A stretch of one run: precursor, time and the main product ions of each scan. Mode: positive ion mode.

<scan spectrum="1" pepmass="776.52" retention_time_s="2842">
<mz_array>158.96 163.01 174.94 184.08 226.95 226.98 235.00 242.93 270.98 309.98 362.93 430.92 514.86 541.35 639.49 697.21 712.36 774.52</mz_array>
<intensity_array>421 428 428 790 865 398 376 361 414 346 361 421 338 466 1000 391 444 624</intensity_array>
</scan>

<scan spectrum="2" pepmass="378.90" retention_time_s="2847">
<mz_array>106.95 145.94 158.97 174.94 175.95 176.94 222.91 226.94 242.93 243.94 267.44 309.21 309.98 312.13 319.31 354.59 354.80 377.31</mz_array>
<intensity_array>320 359 359 1000 359 219 250 289 594 336 297 258 227 281 281 234 297 211</intensity_array>
</scan>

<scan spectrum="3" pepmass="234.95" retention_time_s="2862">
<mz_array>69.18 92.83 96.61 128.92 153.99 183.91 192.94 194.96 195.91 203.15 205.48 208.46 212.15 216.94 224.96 226.93 231.92 234.95</mz_array>
<intensity_array>364 430 377 364 430 364 371 729 371 391 371 411 384 397 371 391 384 1000</intensity_array>
</scan>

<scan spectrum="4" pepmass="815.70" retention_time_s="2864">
<mz_array>98.31 172.43 184.08 312.91 329.20 466.34 539.25 545.23 651.87 693.85 705.19 747.31 752.15 789.99 805.73 813.67 815.68 815.72</mz_array>
<intensity_array>163 182 1000 208 170 205 182 186 170 216 159 208 205 159 174 371 159 386</intensity_array>
</scan>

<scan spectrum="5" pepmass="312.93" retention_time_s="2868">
<mz_array>133.11 170.96 230.85 232.90 237.92 244.73 258.90 264.38 266.00 269.63 270.91 276.90 277.92 279.92 283.68 287.47 294.92 312.92</mz_array>
<intensity_array>254 288 239 273 273 283 239 259 283 283 268 424 263 254 283 293 366 1000</intensity_array>
</scan>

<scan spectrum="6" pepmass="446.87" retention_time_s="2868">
<mz_array>52.54 221.95 236.18 279.03 304.53 312.92 329.24 336.32 337.76 394.58 399.87 401.17 403.85 406.85 412.31 424.37 427.33 427.83</mz_array>
<intensity_array>364 409 364 377 370 357 480 338 364 338 357 357 344 357 416 338 1000 377</intensity_array>
</scan>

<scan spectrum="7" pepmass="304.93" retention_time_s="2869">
<mz_array>218.93 227.89 237.89 245.89 254.42 255.85 260.92 262.93 263.91 264.91 265.91 280.65 281.67 281.91 283.43 287.90 288.22 297.73</mz_array>
<intensity_array>438 521 529 446 595 430 446 463 1000 521 479 479 496 529 554 430 455 471</intensity_array>
</scan>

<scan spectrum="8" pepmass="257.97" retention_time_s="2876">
<mz_array>49.07 145.00 176.51 193.94 198.93 206.44 209.98 212.93 216.94 217.16 219.06 234.95 235.95 236.94 237.94 244.52 246.95 252.96</mz_array>
<intensity_array>297 318 349 297 672 318 281 302 557 365 318 1000 604 479 307 292 302 286</intensity_array>
</scan>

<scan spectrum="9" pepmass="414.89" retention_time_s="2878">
<mz_array>161.07 180.96 194.97 299.87 319.86 329.84 333.44 335.60 353.21 359.38 364.86 365.87 368.88 369.85 370.94 383.36 412.79 414.90</mz_array>
<intensity_array>513 558 522 531 912 504 504 504 522 513 531 1000 522 522 558 513 513 593</intensity_array>
</scan>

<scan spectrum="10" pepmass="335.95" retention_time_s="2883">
<mz_array>170.97 202.99 238.39 250.92 273.40 276.91 279.91 290.90 291.88 293.64 293.91 294.92 299.92 300.88 301.92 304.89 312.93 317.99</mz_array>
<intensity_array>366 448 388 418 410 1000 455 388 388 366 381 888 373 388 403 396 470 410</intensity_array>
</scan>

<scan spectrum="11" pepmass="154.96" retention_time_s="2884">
<mz_array>61.18 84.06 97.96 106.96 106.99 113.96 115.97 124.97 125.98 126.48 130.99 133.98 135.93 136.92 138.96 141.50 142.98 155.15</mz_array>
<intensity_array>316 393 453 461 436 427 504 470 974 376 436 1000 530 350 376 513 470 470</intensity_array>
</scan>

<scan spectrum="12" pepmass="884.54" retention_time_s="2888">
<mz_array>130.08 188.97 225.08 284.15 699.53 700.54 701.55 729.64 737.58 752.67 775.10 782.68 789.40 795.68 800.80 806.64 815.13 884.55</mz_array>
<intensity_array>199 208 251 246 1000 299 341 289 199 232 208 208 199 199 204 218 208 223</intensity_array>
</scan>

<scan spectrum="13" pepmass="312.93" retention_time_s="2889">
<mz_array>129.05 166.77 196.94 236.95 243.38 248.95 249.88 250.91 252.38 258.90 268.92 276.90 278.02 278.90 292.89 294.42 294.92 312.92</mz_array>
<intensity_array>433 512 425 449 425 417 457 457 409 921 520 559 472 425 465 504 1000 685</intensity_array>
</scan>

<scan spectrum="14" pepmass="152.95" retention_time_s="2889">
<mz_array>59.95 60.81 75.97 84.96 89.47 110.49 111.01 113.97 116.93 116.95 117.87 118.98 125.99 130.02 131.01 134.94 144.01 152.95</mz_array>
<intensity_array>205 547 342 376 530 573 427 427 291 453 291 470 308 402 197 1000 393 316</intensity_array>
</scan>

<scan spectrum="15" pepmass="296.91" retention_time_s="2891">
<mz_array>103.60 140.92 170.97 208.91 214.92 216.89 218.88 229.91 232.45 232.93 239.93 243.45 248.91 250.94 254.91 257.06 257.25 269.91</mz_array>
<intensity_array>466 965 474 448 1000 500 440 448 561 922 595 440 509 543 483 448 681 466</intensity_array>
</scan>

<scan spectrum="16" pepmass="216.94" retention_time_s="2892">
<mz_array>116.91 120.13 127.48 140.91 141.47 152.96 154.58 157.94 174.99 179.92 182.94 183.44 184.94 185.93 191.93 193.95 209.96 214.47</mz_array>
<intensity_array>407 584 487 425 549 1000 416 460 469 425 407 416 389 699 434 469 531 416</intensity_array>
</scan>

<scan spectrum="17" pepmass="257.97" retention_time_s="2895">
<mz_array>115.97 136.92 164.97 178.91 180.95 191.93 193.78 198.93 203.94 208.93 216.94 218.94 224.96 234.95 235.94 236.96 243.94 254.44</mz_array>
<intensity_array>298 315 320 281 303 315 332 421 326 287 522 315 281 1000 399 315 315 337</intensity_array>
</scan>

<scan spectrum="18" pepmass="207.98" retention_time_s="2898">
<mz_array>120.96 122.95 132.92 138.96 139.43 155.94 156.98 162.80 166.96 172.44 173.96 174.98 178.45 184.47 184.97 187.96 192.44 203.65</mz_array>
<intensity_array>347 347 353 573 393 333 547 367 387 333 400 540 433 360 1000 400 333 360</intensity_array>
</scan>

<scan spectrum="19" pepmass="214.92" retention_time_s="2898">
<mz_array>79.46 125.48 125.99 144.01 162.99 171.96 172.45 173.93 175.94 178.44 180.96 182.11 184.52 185.45 187.95 196.97 198.94 200.95</mz_array>
<intensity_array>359 483 469 386 352 427 359 738 345 407 421 359 372 345 400 421 1000 345</intensity_array>
</scan>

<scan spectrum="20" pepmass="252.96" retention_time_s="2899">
<mz_array>128.24 168.93 194.38 195.92 198.93 201.92 213.01 213.92 215.97 216.94 218.94 227.44 229.95 234.95 235.98 236.95 240.43 252.97</mz_array>
<intensity_array>156 212 180 252 472 159 164 196 159 735 366 220 154 1000 191 178 162 342</intensity_array>
</scan>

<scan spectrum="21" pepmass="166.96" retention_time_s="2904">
<mz_array>83.82 107.48 114.52 124.97 125.99 126.01 127.47 128.03 131.95 133.99 143.00 143.99 145.01 145.49 154.50 162.01 162.50 164.47</mz_array>
<intensity_array>360 324 302 432 1000 374 425 317 381 417 345 906 338 396 324 425 309 425</intensity_array>
</scan>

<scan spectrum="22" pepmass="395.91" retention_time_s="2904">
<mz_array>185.04 299.35 318.94 328.96 332.37 334.40 339.33 341.91 342.88 348.87 354.85 354.89 359.90 362.39 365.34 366.88 377.91 379.92</mz_array>
<intensity_array>372 476 372 379 324 393 365 372 359 400 386 469 379 345 331 407 1000 359</intensity_array>
</scan>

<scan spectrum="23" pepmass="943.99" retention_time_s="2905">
<mz_array>475.23 564.90 649.08 738.64 741.41 745.97 808.77 826.96 858.61 872.56 883.56 886.62 897.68 904.59 943.98</mz_array>
<intensity_array>224 219 141 250 94 156 271 78 151 156 141 94 73 156 1000</intensity_array>
</scan>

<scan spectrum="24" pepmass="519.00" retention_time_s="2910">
<mz_array>339.48 376.12 420.37 426.79 432.81 435.21 445.62 447.30 447.84 457.25 461.25 476.32 478.80 489.84 498.48 498.63 507.49 510.00</mz_array>
<intensity_array>381 463 425 396 418 455 440 388 455 448 403 485 478 433 1000 448 545 381</intensity_array>
</scan>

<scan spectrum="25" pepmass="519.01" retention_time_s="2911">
<mz_array>364.88 374.83 404.73 424.33 427.49 429.36 434.82 437.25 471.16 471.42 475.79 480.48 498.49 499.78 507.50 507.99 510.01 516.50</mz_array>
<intensity_array>335 282 259 306 365 335 265 271 441 376 306 547 1000 259 806 506 329 300</intensity_array>
</scan>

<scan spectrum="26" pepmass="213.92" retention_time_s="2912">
<mz_array>93.39 102.31 115.97 125.99 144.00 148.22 152.93 164.46 164.93 171.50 180.47 189.56 191.94 197.97 200.46 201.45 201.95 211.97</mz_array>
<intensity_array>425 441 488 425 622 504 433 472 433 496 496 441 409 488 472 559 512 1000</intensity_array>
</scan>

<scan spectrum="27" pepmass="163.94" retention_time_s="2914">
<mz_array>115.96 117.93 124.98 133.98 134.94 142.49 142.98 142.99 143.00 144.00 144.98 147.99 148.01 148.50 152.48 154.50 154.95 155.96</mz_array>
<intensity_array>424 398 407 1000 432 424 407 398 508 407 407 491 398 466 415 458 534 441</intensity_array>
</scan>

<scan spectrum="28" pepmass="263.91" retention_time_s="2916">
<mz_array>155.43 177.40 179.92 182.91 198.93 200.93 209.93 212.92 222.93 228.97 230.43 230.94 234.95 236.44 237.93 244.94 249.45 250.94</mz_array>
<intensity_array>388 449 442 367 1000 633 381 347 449 517 354 381 367 449 354 538 381 367</intensity_array>
</scan>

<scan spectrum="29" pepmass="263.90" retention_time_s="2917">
<mz_array>92.23 182.90 193.88 198.54 199.65 199.94 220.86 226.93 228.91 230.93 231.93 233.36 233.96 234.95 235.45 242.92 244.93 248.94</mz_array>
<intensity_array>432 441 469 532 595 487 432 487 504 522 459 532 459 640 496 441 1000 811</intensity_array>
</scan>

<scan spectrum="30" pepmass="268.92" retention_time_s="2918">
<mz_array>115.85 134.94 152.95 156.97 162.91 167.91 170.96 182.94 198.93 200.92 209.44 212.91 214.91 220.03 234.04 234.95 252.44 253.42</mz_array>
<intensity_array>364 357 326 310 349 395 341 403 644 326 341 1000 310 380 512 636 388 403</intensity_array>
</scan>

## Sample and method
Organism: Mus musculus
Instrument: maXis
Material: intestine
Dataset: Autism MIA mouse model 20140808
Accession: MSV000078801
